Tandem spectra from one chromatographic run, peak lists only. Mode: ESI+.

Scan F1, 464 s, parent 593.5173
69.0742 33
116.9668 36
195.0327 71
251.2578 32
262.2500 54
263.2417 54
263.2562 108
311.2543 149
313.2770 214
337.2684 167
339.2974 172
557.5220 63
575.4597 48
575.4968 999
575.5715 237
576.4531 48
593.5135 425

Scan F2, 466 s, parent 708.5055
439.2033 22
495.2639 138
551.3254 237
607.3943 337
663.4518 642
667.2377 260
708.5092 999

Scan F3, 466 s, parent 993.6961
184.0736 110
798.6375 37
799.6631 999
993.6948 241

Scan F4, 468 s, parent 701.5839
59.0632 116
184.0743 55
295.1270 9
303.1994 9
701.5735 999

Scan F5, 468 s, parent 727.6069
59.0633 896
59.0880 42
184.0723 75
195.0290 128
227.1512 55
253.0889 146
642.4807 46
642.5095 232
669.2362 142
686.4305 999
686.4518 192
691.6010 144

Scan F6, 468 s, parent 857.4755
184.0733 206
195.0364 216
798.6396 41
799.6594 999
857.4777 410

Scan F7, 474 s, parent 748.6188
184.0729 190
607.5637 128
748.6161 999

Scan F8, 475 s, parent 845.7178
184.0727 157
787.6661 999
845.7161 168

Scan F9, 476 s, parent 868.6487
184.0735 85
792.6808 43
810.5999 999
868.6602 303

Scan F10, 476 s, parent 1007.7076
184.0728 107
813.6820 999
1007.7114 216

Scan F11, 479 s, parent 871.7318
184.0734 140
813.6837 999
871.7360 134

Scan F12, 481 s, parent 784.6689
184.0731 376
264.2680 190
586.5884 109
604.6010 414
622.6136 61
766.6501 999
784.6607 380

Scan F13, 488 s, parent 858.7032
184.0727 132
800.6516 999
858.7018 186

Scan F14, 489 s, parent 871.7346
184.0727 117
813.6827 999
871.7340 117

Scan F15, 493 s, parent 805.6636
184.0725 999
185.0734 202
185.0849 65
186.0792 377
187.0803 122
622.4875 118
640.6078 270
746.5062 162
750.5972 98
786.5973 133
787.6536 266
787.6764 290
787.7048 200
801.6803 516
802.6788 168
803.0577 168

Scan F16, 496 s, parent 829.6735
184.0725 260
185.0760 47
264.2675 79
265.2701 59
619.6191 48
630.6137 65
631.6159 262
633.6343 51
648.6260 55
649.6288 357
667.6397 38
764.5870 42
776.5898 37
811.6823 999
823.6602 210

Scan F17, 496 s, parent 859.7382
184.0725 142
801.6801 999
859.7341 153

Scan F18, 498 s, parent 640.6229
264.2714 32
265.2490 20
268.2536 39
282.2794 33
300.2900 42
318.2999 43
339.2890 61
340.2932 55
340.3060 27
341.2837 22
341.2999 84
342.3091 56
603.5277 30
604.5298 67
604.5948 72
604.6255 22
605.5413 551
622.6122 498
640.6141 999

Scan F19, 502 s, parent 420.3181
59.0618 99
129.0186 72
139.0036 133
157.0183 61
171.1440 84
185.0801 208
185.0909 110
195.0344 90
217.0342 178
313.0038 285
315.9890 115
325.0470 141
329.1603 176
361.2242 77
367.3355 93
385.3592 63
403.1357 65
403.1697 194
403.2346 421
403.3142 65
411.3151 164
420.3187 999

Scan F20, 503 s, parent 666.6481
59.0621 47
195.0423 6
311.2915 101
337.2708 12
369.3459 17
630.6113 39
631.5602 176
648.6236 152
649.5532 11
666.6429 999

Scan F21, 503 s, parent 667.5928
59.0620 303
311.2970 116
312.2863 116
312.2990 116
473.2766 565
622.5975 55
649.6249 531
667.5852 999

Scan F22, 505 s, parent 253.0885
59.0630 406
116.9679 566
134.9781 48
195.0355 999
253.0882 119

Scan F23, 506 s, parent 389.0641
116.9680 250
134.9788 33
195.0356 999
371.0530 199
389.0629 66

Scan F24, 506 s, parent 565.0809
195.0350 234
310.9946 49
329.0062 102
371.0533 999
565.0752 85

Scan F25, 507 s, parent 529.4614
71.0870 44
165.0565 50
203.1035 221
221.1245 38
232.9782 158
259.1681 83
335.1238 284
529.4553 999

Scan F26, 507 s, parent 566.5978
59.0629 308
195.0367 144
372.0526 199
549.5327 282
566.5914 999

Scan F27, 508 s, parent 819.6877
124.9984 34
184.0734 999
185.0758 331
186.0766 333
187.0822 92
640.6083 133
654.6252 35
760.5696 123
761.5878 854
761.6401 32
764.5826 221
778.6059 162
778.6346 32
801.6864 530
801.7190 32
815.7028 634

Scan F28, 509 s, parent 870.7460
184.0738 98
632.6370 43
794.6776 25
794.6929 32
794.7172 22
810.6544 33
811.6030 41
812.6091 705
838.6953 24
870.7405 999

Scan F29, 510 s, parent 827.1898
184.0727 438
632.6269 35
654.6174 173
655.5983 34
655.6293 57
778.6036 303
779.6094 256
815.6977 999
816.6970 757
827.1852 315

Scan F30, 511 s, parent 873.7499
184.0735 145
815.6971 999
873.7481 146

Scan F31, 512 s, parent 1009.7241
184.0735 115
815.6979 999
1009.7250 205

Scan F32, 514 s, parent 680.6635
59.0630 138
264.2682 6
383.3161 5
407.3155 7
439.2068 6
495.2661 26
551.3256 27
575.5061 8
604.6008 26
604.6261 7
607.3895 30
622.6085 8
663.4509 108
680.6664 999

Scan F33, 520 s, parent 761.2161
184.0732 111
221.0851 14
281.0508 40
282.0515 32
283.0500 32
284.0482 13
300.0634 12
342.0192 16
343.0165 24
356.0703 21
357.0679 14
358.0669 12
416.0401 12
417.0341 14
430.0894 23
431.0890 20
432.0866 24
504.1066 20
505.1065 44
506.1055 49
758.7934 12
761.2191 999

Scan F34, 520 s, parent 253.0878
59.0637 436
116.9683 662
134.9785 56
152.9890 30
195.0371 999
253.0913 99

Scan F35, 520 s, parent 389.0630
116.9682 245
134.9785 35
195.0361 999
371.0542 207
389.0650 83

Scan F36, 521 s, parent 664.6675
59.0620 125
264.2827 54
278.2842 40
279.2872 49
282.2697 9
440.2059 16
496.2676 74
565.5676 9
628.6281 9
629.5335 19
629.5526 51
646.5977 9
646.6359 246
647.5358 83
647.5634 19
647.6478 9
664.6656 999

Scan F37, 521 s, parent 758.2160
73.0548 5
184.0725 85
207.0359 20
221.0795 21
225.0452 18
266.9958 10
281.0521 95
281.0755 10
299.0493 15
299.0665 27
341.0216 104
355.0736 49
415.0311 50
415.0487 20
429.0874 110
503.1064 131
509.2352 13
758.2198 999

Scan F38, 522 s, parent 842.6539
116.9682 47
184.0742 271
185.0706 77
195.0364 607
630.6307 49
648.6172 64
783.5646 39
784.5738 131
784.6092 54
842.6519 999

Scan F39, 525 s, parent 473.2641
59.0639 251
116.9669 79
195.0359 177
237.0684 15
237.0838 84
279.0940 206
442.8298 42
473.2668 999

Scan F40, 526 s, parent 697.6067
59.0612 109
60.0700 12
369.3484 80
369.3662 49
370.3701 59
503.4578 51
582.5377 28
618.6143 126
636.6319 32
697.6023 999

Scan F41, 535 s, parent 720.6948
59.0627 57
184.0760 43
369.3494 109
495.4292 11
496.4477 27
497.4523 36
561.4857 12
579.5294 344
579.5770 12
621.2798 12
621.6260 18
702.6662 36
718.3531 17
720.6891 999

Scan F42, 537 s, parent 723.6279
59.0621 72
264.2734 50
335.2172 38
369.3424 47
580.3547 79
632.6364 208
650.6323 60
650.6586 53
672.6245 202
706.4975 999
706.6104 36
723.6235 396

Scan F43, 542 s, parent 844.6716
116.9686 26
184.0737 80
195.0358 526
632.6232 25
786.5985 107
844.6758 999

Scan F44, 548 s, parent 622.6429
195.0345 14
268.2993 150
282.3118 87
286.3102 24
340.3558 34
354.3706 43
604.6383 322
605.6163 37
622.6444 999

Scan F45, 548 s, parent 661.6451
293.2084 49
346.3408 119
360.3517 107
626.6086 999

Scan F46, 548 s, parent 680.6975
59.0629 46
369.3454 110
369.3575 39
439.2103 31
495.2607 246
551.3217 238
607.3839 278
645.5655 70
662.6576 50
663.4459 999
663.6134 33
680.6970 563

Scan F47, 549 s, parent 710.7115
59.0627 91
264.2697 16
265.2677 16
411.3610 6
439.3701 41
465.3990 8
493.4249 60
551.5046 8
634.6611 18
646.6440 11
647.6570 108
652.6464 17
652.6673 11
665.6569 50
669.2249 17
669.2570 10
675.4342 6
686.6397 13
710.7102 999

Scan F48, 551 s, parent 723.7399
59.0632 999
60.0663 52
369.3401 94
369.3565 189
370.3510 393
467.4755 53
506.4441 55
522.4573 140
551.3066 173
647.6188 125
647.6498 156
647.6637 152
660.6642 378
678.6577 96
688.4966 64
706.5007 375
706.5555 65

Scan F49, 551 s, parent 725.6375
59.0634 157
195.0321 38
337.1304 36
666.4659 13
680.6812 13
725.6351 999

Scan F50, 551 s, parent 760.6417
184.0733 775
185.0753 60
263.2373 26
439.3759 94
461.3684 88
463.3792 165
465.3955 83
489.3974 62
547.4635 44
547.4967 38
549.4856 60
573.4762 207
601.5212 492
743.6063 57
758.1152 45
760.6410 999

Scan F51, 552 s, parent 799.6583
59.0620 13
184.0733 145
217.0196 90
262.2505 65
263.2521 19
339.2924 19
411.0462 103
500.3912 22
500.4749 16
526.4048 23
526.4485 8
576.4925 26
587.0484 15
597.4897 15
598.4905 21
605.0705 41
760.6150 10
764.6400 10
781.7242 215
781.7598 16
782.6434 19
799.6600 999

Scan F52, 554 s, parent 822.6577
161.1314 23
184.0719 10
339.2937 11
523.3761 54
525.3931 122
527.4090 81
599.5015 333
804.7259 16
805.6329 39
822.6542 999

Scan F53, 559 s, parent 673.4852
281.2872 30
358.3393 260
370.3640 52
479.3227 45
638.6129 999
656.6431 35

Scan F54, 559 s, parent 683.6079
161.1263 54
205.1969 36
367.3242 41
367.3341 100
368.3386 272
369.3513 693
370.3542 999
648.5771 465
666.5888 164
680.6211 334

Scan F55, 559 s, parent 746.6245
88.0799 27
161.1373 37
184.0748 28
473.3696 160
501.3954 119
523.4758 549
746.6227 999

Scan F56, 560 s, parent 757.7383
83.0920 11
100.1136 168
184.0746 23
337.2368 26
337.2522 30
338.2486 32
355.2516 20
356.2620 13
697.5803 92
697.6058 41
727.5882 11
757.7429 999

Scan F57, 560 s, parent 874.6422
217.0168 450
680.6184 992
874.6483 999

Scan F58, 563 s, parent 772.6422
161.1327 31
473.3617 34
499.3774 143
501.3917 137
527.4089 43
549.4862 558
772.6389 999

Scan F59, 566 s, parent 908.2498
59.0634 6
184.0737 40
207.0342 9
221.0834 13
281.0504 24
341.0221 20
343.0194 11
355.0701 54
356.0704 27
357.0689 32
429.0879 69
430.0904 40
431.0910 67
505.1182 5
597.4860 34
597.5184 6
599.5072 38
680.6143 6
891.2361 9
891.6965 11
908.2568 999

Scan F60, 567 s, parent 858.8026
59.0624 41
184.0730 43
195.0351 36
217.0227 19
547.4700 456
549.4774 17
561.4559 19
571.4796 30
573.4867 37
575.4975 39
599.5033 182
601.5180 158
627.5327 50
763.4969 65
763.5315 18
775.5503 46
782.7151 35
782.7479 36
793.5613 20
823.6480 16
841.7009 160
858.7967 999

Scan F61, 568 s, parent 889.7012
59.0629 60
195.0358 322
543.4378 49
544.4426 46
570.4496 60
575.4984 126
576.5110 210
577.5228 113
578.5333 92
589.4812 477
590.4842 999
591.4960 403
592.4999 702
601.5170 392
602.5204 661
604.5258 59
604.5439 103
615.4951 228
616.4999 386
804.5480 73
804.6183 62
872.7414 432

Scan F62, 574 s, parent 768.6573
151.0766 449
163.1524 179
184.0732 999
191.1050 258
369.3517 269
395.3014 139
470.4184 202
477.3802 204
493.4241 467
494.4271 156
495.4388 208
496.4414 104
521.4506 400
522.4518 267
550.4764 411
579.5339 169
627.5148 117
627.5361 117
709.4990 124
750.7156 192
750.7371 493
751.6487 192

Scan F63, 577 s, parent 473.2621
59.0625 149
116.9717 22
195.0377 405
237.0782 184
279.0946 100
279.1122 40
473.2655 999

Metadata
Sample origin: Homo sapiens
Study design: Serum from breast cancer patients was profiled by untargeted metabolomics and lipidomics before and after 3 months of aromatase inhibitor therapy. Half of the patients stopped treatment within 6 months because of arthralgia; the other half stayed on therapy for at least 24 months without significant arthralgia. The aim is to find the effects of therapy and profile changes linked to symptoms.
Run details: treatment: aromatase inhibitor therapy; material: serum; time: 3 months; clinical group: no significant arthralgia, stayed on therapy; method: positive mode
Project: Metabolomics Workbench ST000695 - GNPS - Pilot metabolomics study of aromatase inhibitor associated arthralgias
